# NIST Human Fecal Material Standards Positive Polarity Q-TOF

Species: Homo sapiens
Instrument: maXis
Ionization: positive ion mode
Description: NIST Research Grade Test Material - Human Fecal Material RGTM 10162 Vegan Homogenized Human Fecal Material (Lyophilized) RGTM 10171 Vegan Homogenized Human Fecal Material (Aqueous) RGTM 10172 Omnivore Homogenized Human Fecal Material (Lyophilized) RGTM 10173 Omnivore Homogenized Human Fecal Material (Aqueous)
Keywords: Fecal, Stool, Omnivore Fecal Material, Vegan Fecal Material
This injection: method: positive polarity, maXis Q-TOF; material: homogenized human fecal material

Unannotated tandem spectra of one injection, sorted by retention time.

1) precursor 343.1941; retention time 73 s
strong (>30%): 237.0563
medium (5-30%): 343.1960 341.1804 238.0609 222.0322 207.0078 205.0846 194.0390 178.0692 110.0694

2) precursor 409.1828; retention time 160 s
strong (>30%): 409.1836 407.1883
medium (5-30%): 349.1833 136.0740 129.1002 120.0790
weak (<5%): 350.1864 110.0695 86.0944 84.0797

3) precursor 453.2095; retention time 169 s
strong (>30%): 453.2099 451.2151
medium (5-30%): 393.2088 129.1000
weak (<5%): 394.2136 215.1359 136.0731 120.0788 110.0690 86.0951

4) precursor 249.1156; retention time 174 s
strong (>30%): 150.1258
medium (5-30%): 249.1153 207.0510 186.0886 163.0256 151.1283 145.0153 93.0562
weak (<5%): 233.0693 189.0423

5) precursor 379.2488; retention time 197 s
strong (>30%): 180.1000
medium (5-30%): 181.1043 177.1102 163.0370 133.0839 120.0787 102.0669 89.0575
weak (<5%): 166.0847 86.0950

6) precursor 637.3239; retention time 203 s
strong (>30%): 637.3241 344.1721 343.1648
medium (5-30%): 512.2392 470.2611 469.2569 345.1753
weak (<5%): 513.2427 468.2491 346.1780

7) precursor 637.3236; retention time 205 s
strong (>30%): 637.3235 344.1721 343.1647
medium (5-30%): 512.2391 470.2611 469.2570 345.1752
weak (<5%): 513.2420 468.2496 346.1783

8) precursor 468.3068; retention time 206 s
strong (>30%): 468.3069 345.1795 344.1717 156.0749 110.0693
medium (5-30%): 466.2900 346.1840 285.1583 180.1003 166.0847

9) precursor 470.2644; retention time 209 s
strong (>30%): 470.2648 345.1802
medium (5-30%): 468.3061 346.1830 344.1722 180.1000 166.0842 156.0748 126.0894 110.0692

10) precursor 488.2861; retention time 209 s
strong (>30%): 196.1062
medium (5-30%): 488.2865 474.3575 197.1090 184.1059 180.1001 178.0955 110.0692
weak (<5%): 361.1857 179.0981

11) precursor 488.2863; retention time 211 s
strong (>30%): 196.1062
medium (5-30%): 488.2857 474.3571 360.1431 345.1442 197.1095 184.1063 180.0996 178.0953 110.0689

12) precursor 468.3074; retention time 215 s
strong (>30%): 468.3072 180.1000 156.0748
medium (5-30%): 466.2902 422.3014 347.1596 345.1796 303.1694 157.0589 110.0694

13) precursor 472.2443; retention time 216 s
strong (>30%): 180.1001
medium (5-30%): 470.2626 469.3090 347.1597 345.1801 303.1696 181.1036 168.1001 168.0633 157.0590

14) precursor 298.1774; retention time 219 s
strong (>30%): 285.1586 272.1516 178.0845 166.0846 126.0895
medium (5-30%): 286.1621 271.1443 225.1367 213.1360 83.0836

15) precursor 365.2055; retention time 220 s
strong (>30%): 240.1210 180.0998
medium (5-30%): 305.1848 241.1251 222.1099 181.1027 162.0897 134.0940 126.0898
weak (<5%): 150.0894

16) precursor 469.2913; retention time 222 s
strong (>30%): 469.2920 345.1804 180.1004 157.0587
medium (5-30%): 467.2776 168.1002 166.0841 156.0752 111.0533 110.0694

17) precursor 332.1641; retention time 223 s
strong (>30%): 332.1628 232.1112
medium (5-30%): 302.1631 292.2262 274.2162 257.1631 245.1272 243.1465 233.1144 158.1153

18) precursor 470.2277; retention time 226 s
strong (>30%): 345.1434
medium (5-30%): 468.3049 347.1530 346.1470 180.0995 157.0589
weak (<5%): 327.1335 156.0750 111.0530 110.0685

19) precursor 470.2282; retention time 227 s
strong (>30%): 345.1438
medium (5-30%): 346.1473 180.0998 157.0591
weak (<5%): 468.3055 467.2777 347.1552 327.1321 111.0535

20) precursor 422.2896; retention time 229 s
strong (>30%): 422.2895
medium (5-30%): 420.2739 300.1841 296.1465 295.1425 180.0995
weak (<5%): 420.2224 301.1908 181.1035 126.0888

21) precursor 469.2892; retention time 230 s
strong (>30%): 469.2906 345.1437 180.0992 157.0586
medium (5-30%): 347.1588 346.1465 287.1375 277.2137 158.0604 111.0529

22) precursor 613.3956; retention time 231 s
strong (>30%): 307.2005 182.1156
medium (5-30%): 308.2035 289.1895 247.1789 183.1188 180.0999 164.1051
weak (<5%): 248.1822 122.0942

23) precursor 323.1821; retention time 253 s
strong (>30%): 323.1817 196.1314 136.1096
medium (5-30%): 261.1913 197.1365 180.0992 178.1214 137.1132 119.0832 109.0990

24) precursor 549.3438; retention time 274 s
strong (>30%): 257.1636 180.1002
medium (5-30%): 547.3580 423.2475 422.2429 258.1659 255.1476 181.1032 134.0938
weak (<5%): 424.2592

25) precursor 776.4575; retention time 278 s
strong (>30%): 485.2831 484.2805 180.1002
medium (5-30%): 486.2847 359.1962 305.1855 303.1695 181.1034
weak (<5%): 360.1983 306.1879

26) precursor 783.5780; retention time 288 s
strong (>30%): 391.2838 373.2733 355.2625 309.2567
medium (5-30%): 392.2874 374.2767 357.2773 356.2657 337.2518 310.2606

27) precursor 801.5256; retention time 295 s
strong (>30%): 413.2650 411.2498
medium (5-30%): 414.2691 412.2531 391.2831 373.2726
weak (<5%): 415.2728 392.2863 374.2754 355.2618

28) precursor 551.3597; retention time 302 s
strong (>30%): 259.1790 180.0999 136.1098
medium (5-30%): 426.2751 301.1899 260.1818 181.1038 137.1126 134.0943 124.0739

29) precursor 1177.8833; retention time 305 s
strong (>30%): 358.2812 357.2782
medium (5-30%): 786.5961 785.5925 376.2919 375.2884 339.2671
weak (<5%): 767.5815 393.2989 359.2841

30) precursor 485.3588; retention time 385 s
strong (>30%): 485.3568
medium (5-30%): 483.3452 483.3061 482.3668
weak (<5%): 482.8136 482.3136 482.2620 397.2696 321.2728 180.1024

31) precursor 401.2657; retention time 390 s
strong (>30%): 401.2671 399.3073
medium (5-30%): 398.3419 151.0713 109.0998
weak (<5%): 311.2960 189.1669 123.0423 121.0989 105.0666

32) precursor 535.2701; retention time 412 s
strong (>30%): 535.2695
weak (<5%): 522.2603 510.2938 509.2904 508.2708 507.2737 477.2614 476.2558 464.2871 463.2894

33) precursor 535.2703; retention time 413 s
strong (>30%): 535.2701
medium (5-30%): 509.2899
weak (<5%): 522.2649 520.2463 510.2949 507.2745 477.2526 476.2562 463.2842 437.2710

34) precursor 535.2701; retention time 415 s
strong (>30%): 535.2697
medium (5-30%): 533.2540 509.2922
weak (<5%): 533.3783 510.2985 508.2763 507.2758 476.2552 463.2857 437.2711

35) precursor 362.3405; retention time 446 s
strong (>30%): 362.3405 158.9620 90.9751
medium (5-30%): 226.9497 179.1439 154.1205 95.0833 81.0676
weak (<5%): 98.0602 96.0425

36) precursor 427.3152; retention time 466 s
strong (>30%): 427.3158 158.9620 90.9748
medium (5-30%): 237.1098 226.9507 181.0797 123.0384
weak (<5%): 351.1808 295.1526

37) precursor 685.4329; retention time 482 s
strong (>30%): 685.4349
weak (<5%): 683.7808 683.6292 683.4865 682.9996 682.8075 682.6007 682.4911 216.9204 158.9636

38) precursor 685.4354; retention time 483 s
strong (>30%): 685.4343
weak (<5%): 683.7806 683.6078 683.4499 682.9955 682.7911 682.6162 682.4864 415.3179 226.9503

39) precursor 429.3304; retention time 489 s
strong (>30%): 429.3304
medium (5-30%): 226.9503 158.9615 90.9746
weak (<5%): 427.2645

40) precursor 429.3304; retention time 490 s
strong (>30%): 429.3297
medium (5-30%): 158.9612 90.9741
weak (<5%): 427.3106 427.2360 226.9489 191.1003 181.0797 165.0893 163.1096

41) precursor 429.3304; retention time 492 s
strong (>30%): 429.3303
medium (5-30%): 226.9498 158.9620 90.9740
weak (<5%): 427.3566 165.0894 163.1105 123.0387

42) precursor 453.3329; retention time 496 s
strong (>30%): 187.0348
medium (5-30%): 453.3313 188.0377
weak (<5%): 451.2663 451.2245 223.0938 205.0442 177.0832 123.0388 104.9916

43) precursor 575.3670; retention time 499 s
strong (>30%): 475.3509 209.0535
medium (5-30%): 575.3654 493.3615 476.3547 164.9182
weak (<5%): 494.3665 477.3570 210.0566 200.9498
